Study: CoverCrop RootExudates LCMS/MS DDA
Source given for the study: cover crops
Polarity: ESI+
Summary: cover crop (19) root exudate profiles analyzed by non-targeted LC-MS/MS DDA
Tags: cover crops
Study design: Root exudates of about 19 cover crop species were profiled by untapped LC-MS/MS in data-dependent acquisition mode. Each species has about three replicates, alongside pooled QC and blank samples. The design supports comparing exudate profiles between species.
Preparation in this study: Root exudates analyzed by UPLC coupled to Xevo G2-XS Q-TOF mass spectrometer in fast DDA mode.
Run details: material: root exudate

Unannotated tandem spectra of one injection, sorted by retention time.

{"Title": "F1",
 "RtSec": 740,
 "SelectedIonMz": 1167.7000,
 "mz_array": [325.128,369.223,435.786,441.199,603.037,777.977,794.406,795.960,807.438,848.873,890.573,962.426,1024.361,1040.140,1071.104,1131.638,1133.366],
 "intensity_array": [50.00,55.54,50.00,55.54,55.54,100.00,86.07,50.00,55.54,69.46,50.00,52.77,50.00,52.77,58.35,52.77,55.54]}

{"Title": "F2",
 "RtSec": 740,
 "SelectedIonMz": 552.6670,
 "mz_array": [100.111,186.924,226.958,251.154,261.216,262.180,278.223,279.152,280.165,298.169,309.217,310.305,310.322,312.232,327.333,334.223,353.209,366.364,370.227,387.270,388.265,393.222,440.275,441.279,465.176,496.288,496.353,497.349,516.351,516.406,517.376,517.416,532.983,535.404,536.440],
 "intensity_array": [22.34,100.00,31.91,21.28,57.47,28.73,57.47,27.66,21.28,20.21,26.59,36.18,41.48,32.98,23.40,22.34,21.28,27.66,30.86,46.80,26.59,28.73,24.46,23.40,25.54,34.03,23.40,62.75,21.28,25.54,20.21,28.73,26.59,22.34,21.28]}

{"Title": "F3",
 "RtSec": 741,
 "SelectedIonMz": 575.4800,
 "mz_array": [83.080,97.100,121.102,131.069,135.117,136.115,138.138,151.151,161.136,166.056,167.149,184.104,191.040,216.106,231.065,237.224,247.162,286.053,291.145,301.026,308.815,311.301,363.297,365.271,365.344,367.301,445.076,485.286,501.468,535.284,535.334,535.442,537.401,545.388,553.355],
 "intensity_array": [19.19,24.25,24.25,22.22,29.31,24.25,27.28,18.18,18.18,19.19,18.18,21.22,31.32,21.22,29.31,21.22,21.22,21.22,19.19,23.24,19.19,22.22,28.29,18.18,24.25,28.29,19.19,28.29,21.22,33.33,100.00,24.25,35.37,25.26,24.25]}

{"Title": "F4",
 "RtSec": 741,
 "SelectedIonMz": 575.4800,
 "mz_array": [93.069,95.086,107.083,109.103,111.049,112.080,123.124,135.115,135.122,229.083,247.247,262.252,265.124,265.260,289.082,293.091,367.248,376.715,391.202,400.307,409.785,425.279,485.327,511.245,513.390,557.415,559.322,575.478],
 "intensity_array": [23.69,38.17,27.63,23.69,39.48,23.69,76.35,26.32,61.88,31.58,40.79,23.69,30.27,100.00,47.38,27.63,27.63,57.93,36.84,28.96,23.69,28.96,43.43,27.63,39.48,28.96,23.69,61.88]}

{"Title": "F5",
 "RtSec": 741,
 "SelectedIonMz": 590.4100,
 "mz_array": [117.088,117.096,149.083,175.143,195.072,217.197,233.181,264.161,264.196,292.195,305.168,309.236,310.224,319.194,334.236,349.266,364.328,391.306,420.247,457.270,473.352,483.350,499.357,520.302,529.377,531.973,541.230,555.409,572.374],
 "intensity_array": [75.40,100.00,34.42,65.55,29.52,29.52,36.06,44.27,34.42,32.78,29.52,34.42,32.78,34.42,29.52,45.91,49.19,34.42,40.99,34.42,34.42,29.52,32.78,31.16,31.16,49.19,37.70,47.55,44.27]}

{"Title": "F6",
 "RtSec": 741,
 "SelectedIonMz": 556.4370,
 "mz_array": [79.055,93.070,122.103,128.071,133.085,140.066,142.087,154.085,156.070,172.093,172.102,178.122,181.109,190.114,191.177,216.902,226.182,279.099,350.332,371.213,371.233,386.983,399.200,469.222,475.287,494.393,496.380,497.394,517.153,520.454,538.382,538.443,538.474,540.407,554.363],
 "intensity_array": [7.32,11.50,7.67,11.15,12.90,6.97,13.94,100.00,8.36,39.39,18.82,6.62,12.90,11.50,8.36,9.06,14.98,7.32,6.62,7.32,8.01,8.36,7.32,6.97,6.97,8.36,6.97,6.97,6.97,10.10,10.45,80.71,40.20,8.01,10.10]}

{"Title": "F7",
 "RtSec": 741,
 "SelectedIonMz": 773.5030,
 "mz_array": [99.081,117.088,132.985,195.002,221.081,223.085,227.234,230.118,329.260,375.184,385.196,482.196,508.665,543.328,550.484,563.507,570.685,587.527,621.427,653.522,654.221,709.532,733.329,773.509],
 "intensity_array": [1.27,1.62,1.41,1.34,1.69,1.62,1.90,1.27,2.04,1.62,1.27,1.27,1.27,1.27,1.34,1.69,1.83,5.78,1.83,1.27,1.48,1.76,1.83,100.00]}

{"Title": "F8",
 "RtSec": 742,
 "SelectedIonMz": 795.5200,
 "mz_array": [87.046,173.117,233.153,274.086,296.979,301.129,350.256,367.222,428.359,447.324,488.337,501.355,522.466,552.516,554.347,603.528,611.423,651.414,671.898,671.925,679.916,697.457,735.497,742.520,795.529],
 "intensity_array": [1.39,1.45,1.45,1.26,1.20,1.77,1.14,1.32,1.20,2.08,1.26,1.14,1.39,1.32,1.51,1.26,1.39,1.26,1.32,1.26,1.51,1.14,1.77,1.26,100.00]}

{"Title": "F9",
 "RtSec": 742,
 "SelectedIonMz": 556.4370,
 "mz_array": [111.049,121.105,133.092,137.055,154.086,155.096,172.094,172.103,182.081,186.133,190.109,195.137,209.172,249.107,279.099,285.042,300.231,313.230,318.956,328.250,366.234,377.273,387.239,429.086,438.097,451.393,474.455,492.435,497.433,502.436,513.483,520.436,533.339,538.448,539.429,556.445],
 "intensity_array": [19.65,12.72,18.49,14.45,100.00,15.60,47.96,17.92,12.72,12.72,19.65,13.87,20.80,13.87,12.14,13.87,15.03,13.87,36.42,24.27,19.07,17.92,15.03,24.27,14.45,22.55,17.34,12.14,12.14,21.96,13.29,22.55,12.72,71.55,14.45,65.07]}

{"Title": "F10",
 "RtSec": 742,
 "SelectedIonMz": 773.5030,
 "mz_array": [175.138,242.106,242.930,283.046,353.090,363.209,367.251,379.309,389.116,399.270,407.301,427.920,438.808,563.498,602.415,613.414,703.906,710.540,728.464,742.729,756.293,773.513],
 "intensity_array": [1.68,1.26,2.59,1.26,1.33,2.10,1.54,3.01,1.33,1.26,1.82,1.75,1.75,1.75,1.26,1.47,1.68,3.64,1.40,1.68,1.47,100.00]}

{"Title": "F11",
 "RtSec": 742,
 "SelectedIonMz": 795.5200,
 "mz_array": [108.089,151.004,163.109,163.152,184.069,217.159,310.763,314.941,357.121,400.762,509.687,517.134,627.347,633.347,655.234,703.970,706.860,715.558,724.539,733.497,736.987,738.472,772.486,778.364,778.542,778.669,779.036,785.551,788.011,795.529],
 "intensity_array": [1.46,1.86,1.66,2.25,1.33,1.92,1.26,1.59,1.46,1.59,1.72,1.26,1.99,1.99,1.33,3.18,1.26,1.46,1.26,1.19,2.52,1.46,1.53,2.19,1.33,1.59,1.26,1.72,2.59,100.00]}

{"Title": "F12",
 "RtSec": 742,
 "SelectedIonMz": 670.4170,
 "mz_array": [59.051,103.082,111.121,121.065,161.118,173.094,184.105,212.000,221.134,227.134,258.214,293.219,362.968,368.127,378.213,407.250,413.023,461.383,478.348,482.378,497.247,514.319,532.413,550.495,607.413,621.423,621.708,627.394,629.339,639.419,653.477,670.419],
 "intensity_array": [6.45,4.94,14.18,4.08,4.94,3.87,5.16,5.16,4.30,4.30,8.38,4.08,4.30,4.30,4.73,4.94,4.51,4.08,4.73,4.08,4.30,5.59,8.81,4.73,6.45,6.23,4.51,4.08,5.80,7.95,5.80,100.00]}

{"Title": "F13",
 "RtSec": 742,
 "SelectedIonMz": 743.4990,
 "mz_array": [125.060,175.058,201.083,211.156,325.271,337.219,395.186,443.325,449.338,475.276,505.255,511.140,516.362,524.372,544.597,545.567,601.409,603.487,606.344,610.136,611.699,618.188,631.655,634.208,705.411,708.972,709.388,743.489],
 "intensity_array": [3.08,3.40,3.08,3.89,4.53,3.40,3.56,3.40,3.24,3.24,3.08,3.40,5.83,2.92,2.92,3.40,4.37,2.92,3.24,9.71,13.92,3.56,3.08,3.08,5.34,3.08,2.92,100.00]}

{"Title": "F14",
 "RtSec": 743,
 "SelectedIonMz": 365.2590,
 "mz_array": [79.051,79.054,105.067,119.085,123.114,127.016,140.906,149.043,159.126,165.057,178.163,189.164,193.086,197.951,203.170,205.081,207.206,208.211,219.095,233.105,235.094,241.198,243.201,247.098,249.147,251.103,256.269,284.207,294.102,313.295,315.317,320.162,320.173,324.984,347.233,349.199],
 "intensity_array": [44.25,30.93,22.78,24.06,30.39,29.12,30.39,25.31,81.02,29.12,25.31,50.63,37.96,27.84,79.76,32.90,25.31,25.31,25.31,27.84,25.31,27.84,25.31,53.17,31.65,24.06,100.00,29.12,39.25,26.59,50.63,36.71,70.55,31.65,35.45,24.06]}

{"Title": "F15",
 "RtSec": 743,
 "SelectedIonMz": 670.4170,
 "mz_array": [89.062,113.135,131.109,161.113,161.125,173.119,176.138,257.254,273.186,284.128,319.222,321.217,323.050,332.398,367.192,374.352,386.158,398.236,410.307,458.785,528.303,539.339,554.352,572.469,596.117,608.500,620.401,625.357,626.410,626.741,632.426,635.424],
 "intensity_array": [95.45,30.31,40.90,33.34,48.48,54.55,43.93,30.31,30.31,30.31,45.45,37.90,37.90,37.90,30.31,72.76,36.38,50.00,33.34,31.83,100.00,42.41,31.83,30.31,37.90,30.31,43.93,33.34,93.93,30.31,34.86,34.86]}

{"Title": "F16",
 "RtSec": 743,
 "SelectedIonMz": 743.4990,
 "mz_array": [143.086,189.109,194.994,196.978,269.047,338.792,350.117,389.285,419.349,444.354,446.292,507.279,550.118,557.317,558.369,587.199,592.116,607.649,612.261,647.376,648.550,670.333,672.950,685.451,707.456,708.564,715.480,726.531,730.684,741.990,743.509],
 "intensity_array": [1.32,1.25,1.44,1.38,3.45,1.25,1.19,1.19,1.25,1.44,1.25,1.25,1.13,1.63,2.13,2.51,1.50,1.13,1.50,1.25,1.19,1.19,2.07,1.19,2.82,3.26,3.07,1.25,1.25,1.19,100.00]}

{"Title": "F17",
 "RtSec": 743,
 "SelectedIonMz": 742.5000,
 "mz_array": [81.068,129.105,258.049,271.260,379.328,417.274,447.701,479.024,487.189,505.190,514.355,561.067,615.414,667.711,671.526,685.317,700.975,715.425,720.747,742.505],
 "intensity_array": [0.51,0.56,0.53,0.61,0.56,0.53,0.56,1.04,0.58,0.53,0.94,0.58,0.51,0.73,0.68,1.26,0.63,0.51,0.68,100.00]}

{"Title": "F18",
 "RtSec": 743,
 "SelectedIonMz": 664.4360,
 "mz_array": [111.109,125.131,140.069,216.140,221.233,308.097,339.234,343.213,345.244,400.220,451.292,458.802,499.548,523.469,523.494,524.480,537.400,542.486,567.472,575.488,576.505,579.077,582.180,583.950,599.424,622.312,622.534,622.594,623.356,623.422,630.360,645.118,646.570,646.854,664.444],
 "intensity_array": [7.31,10.30,7.64,10.30,16.27,6.97,7.64,7.31,9.63,6.31,8.63,6.64,5.98,100.00,63.77,35.72,6.31,5.98,6.31,13.61,6.31,7.64,5.98,9.63,9.63,10.96,16.60,5.98,7.97,5.98,6.31,5.98,5.98,5.98,35.60]}

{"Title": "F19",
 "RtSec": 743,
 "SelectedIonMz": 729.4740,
 "mz_array": [59.034,96.926,134.085,173.150,179.983,181.977,233.179,281.054,292.229,293.215,296.204,397.116,400.230,411.404,456.264,471.241,472.236,497.343,553.434,564.511,565.120,567.405,569.378,589.438,687.433,688.958,695.416,712.278,718.965,727.694,729.483],
 "intensity_array": [2.60,1.71,2.40,1.37,2.53,1.23,3.35,2.87,1.23,2.33,1.57,1.92,1.23,1.23,1.30,1.51,1.57,1.78,1.23,2.12,2.19,2.74,2.26,1.30,1.37,1.30,3.49,2.26,1.51,1.71,100.00]}

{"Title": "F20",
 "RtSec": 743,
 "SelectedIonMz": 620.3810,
 "mz_array": [115.076,117.092,144.074,157.124,157.134,175.134,192.153,194.113,213.161,233.181,237.145,283.323,284.291,306.944,349.085,368.214,372.824,422.127,425.331,467.346,486.411,535.362,542.397,549.812,552.417,553.523,556.490,556.607,557.684,574.388,574.438,580.430,583.382,603.434],
 "intensity_array": [31.05,71.93,29.41,40.85,100.00,62.10,55.57,42.49,34.33,32.69,52.30,29.41,35.97,42.49,32.69,52.30,35.97,37.57,29.41,29.41,32.69,76.79,44.13,31.05,32.69,42.49,29.41,31.05,37.57,34.33,45.77,29.41,29.41,40.85]}

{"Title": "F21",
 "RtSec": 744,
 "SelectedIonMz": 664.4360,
 "mz_array": [86.104,95.092,111.111,160.147,166.935,234.914,235.130,240.249,274.884,279.099,285.244,304.215,353.256,359.096,385.259,393.890,396.320,440.281,464.392,495.131,495.266,519.344,519.386,523.475,524.475,524.494,556.471,575.478,576.530,597.409,625.376,644.520,647.434],
 "intensity_array": [8.42,9.76,7.41,6.73,7.07,8.08,9.42,13.80,7.07,11.11,14.81,10.10,7.74,6.73,7.74,19.53,11.44,7.07,8.42,8.08,9.09,7.07,8.08,100.00,67.84,98.50,10.44,10.44,19.87,8.42,7.07,7.07,12.79]}

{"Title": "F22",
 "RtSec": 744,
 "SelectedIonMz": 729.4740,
 "mz_array": [97.030,101.099,175.036,180.990,181.990,210.154,240.159,247.064,263.210,278.194,302.105,430.246,465.060,465.310,470.787,473.145,497.175,501.295,508.211,536.416,538.344,549.172,567.938,589.451,589.509,603.540,612.324,612.423,613.387,617.828,625.610,630.325,632.473,686.425,689.323,704.000],
 "intensity_array": [92.43,33.94,49.04,37.73,45.26,54.70,60.36,39.60,41.49,58.49,54.70,58.49,33.94,33.94,37.73,39.60,35.83,62.23,39.60,60.36,37.73,37.73,39.60,50.91,41.49,50.91,45.26,45.26,39.60,58.49,50.91,41.49,37.73,100.00,35.83,37.73]}

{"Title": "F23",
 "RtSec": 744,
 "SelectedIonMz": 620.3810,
 "mz_array": [89.055,111.082,117.090,131.084,166.130,175.137,181.046,222.194,233.183,241.085,243.158,248.888,294.118,295.136,337.178,339.122,383.173,388.183,400.258,449.899,500.326,526.321,579.077,579.383,601.429,603.393,607.846],
 "intensity_array": [63.92,36.08,52.44,34.43,31.15,100.00,37.70,37.70,32.80,45.91,31.15,34.43,83.59,34.43,47.54,31.15,31.15,44.26,40.98,36.08,42.63,34.43,32.80,31.15,31.15,36.08,40.98]}

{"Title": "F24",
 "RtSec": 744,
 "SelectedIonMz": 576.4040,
 "mz_array": [93.072,149.020,155.108,180.174,264.153,454.852,484.238,534.362,535.448,536.304],
 "intensity_array": [100.00,47.04,52.93,44.11,57.34,51.45,55.86,38.22,42.63,38.22]}

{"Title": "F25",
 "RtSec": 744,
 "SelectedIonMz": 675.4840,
 "mz_array": [178.011,265.195,266.118,282.195,282.283,285.845,357.098,360.162,368.226,378.303,397.332,443.312,445.111,505.359,512.511,535.424,535.472,535.488,583.361,590.436,595.333,603.468,608.481,612.446,614.528,618.387,632.390,632.473,635.362,635.382,647.385],
 "intensity_array": [12.53,11.94,11.34,11.94,11.34,17.90,22.68,20.29,15.51,12.53,21.48,18.50,16.11,12.53,16.71,11.34,100.00,81.88,14.91,14.91,11.34,12.53,14.91,13.13,14.91,13.13,11.34,11.94,19.47,11.94,15.51]}

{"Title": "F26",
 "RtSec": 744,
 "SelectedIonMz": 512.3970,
 "mz_array": [90.981,119.097,125.060,127.088,133.085,142.934,142.949,174.122,175.952,177.111,185.093,200.196,201.133,217.167,230.044,256.261,283.174,289.130,297.234,312.156,313.224,327.206,332.223,366.249,377.978,381.228,381.945,396.179,451.350,466.442,470.854,471.242,471.333,471.364,494.399,512.394],
 "intensity_array": [14.53,17.52,10.25,16.66,29.06,12.39,10.25,13.68,8.12,9.40,10.25,9.83,10.25,8.12,7.69,7.69,15.39,8.97,20.51,13.24,44.43,12.82,12.39,7.69,10.68,7.69,10.25,9.40,7.69,23.08,8.12,100.00,11.54,62.26,25.64,89.87]}

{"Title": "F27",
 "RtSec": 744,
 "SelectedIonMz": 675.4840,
 "mz_array": [97.103,135.103,190.091,216.061,221.165,241.001,253.112,307.219,308.080,308.189,320.339,339.145,359.208,377.253,380.158,390.202,390.723,405.098,419.933,423.214,428.393,430.279,455.190,522.925,526.450,535.478,536.483,563.369,579.812,586.460,591.411,599.460,602.638,612.896,628.399,658.385],
 "intensity_array": [44.23,25.00,20.19,19.23,52.88,19.23,26.92,19.23,35.58,22.12,24.04,24.04,25.00,20.19,23.08,23.08,26.92,22.12,19.23,23.08,24.04,27.88,20.19,22.12,23.08,100.00,30.77,27.88,33.65,31.73,21.15,33.65,25.96,23.08,24.04,37.50]}

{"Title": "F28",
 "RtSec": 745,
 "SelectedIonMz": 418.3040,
 "mz_array": [71.080,94.064,133.101,136.047,149.015,174.142,183.082,191.190,198.055,215.077,236.137,248.077,281.179,305.181,335.284,336.193,344.170,360.137,373.194,373.341,377.234,377.286,378.245,378.274,378.295],
 "intensity_array": [14.69,10.85,7.00,7.70,6.30,10.15,6.65,23.10,7.00,14.35,9.80,7.00,11.20,9.44,6.30,7.70,7.70,9.10,7.70,6.30,8.40,100.00,12.59,14.69,9.10]}

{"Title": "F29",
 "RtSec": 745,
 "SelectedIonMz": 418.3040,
 "mz_array": [71.089,89.063,109.096,136.079,138.063,149.030,153.051,157.103,159.122,180.044,181.048,181.086,201.127,203.186,209.973,220.192,249.109,259.165,278.137,333.200,337.189,337.329,348.236,371.173,377.253,377.282,377.297,378.283,378.304,379.299,400.980],
 "intensity_array": [26.95,30.80,12.83,11.55,15.40,11.55,12.83,12.19,12.83,30.15,14.11,14.75,12.83,18.60,15.40,16.67,12.19,17.96,12.83,11.55,12.83,14.75,12.19,11.55,56.94,100.00,24.58,25.66,11.55,12.83,11.55]}

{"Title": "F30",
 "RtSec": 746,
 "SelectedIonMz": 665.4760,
 "mz_array": [87.059,207.177,208.899,238.056,259.062,259.110,268.103,285.192,295.191,296.822,305.100,321.097,326.921,327.156,355.312,389.190,400.941,404.084,437.313,502.538,523.479,524.364,524.481,525.484,531.452,538.396,575.347,575.505,575.821,584.946,625.295,632.255,648.417,665.479],
 "intensity_array": [12.41,12.93,16.03,10.35,9.83,10.86,9.31,9.83,10.35,17.07,12.41,9.31,15.51,10.35,9.83,9.31,9.83,9.31,10.35,12.41,9.31,18.09,53.27,29.48,9.31,10.35,10.35,16.03,12.93,9.83,25.86,10.35,9.31,100.00]}
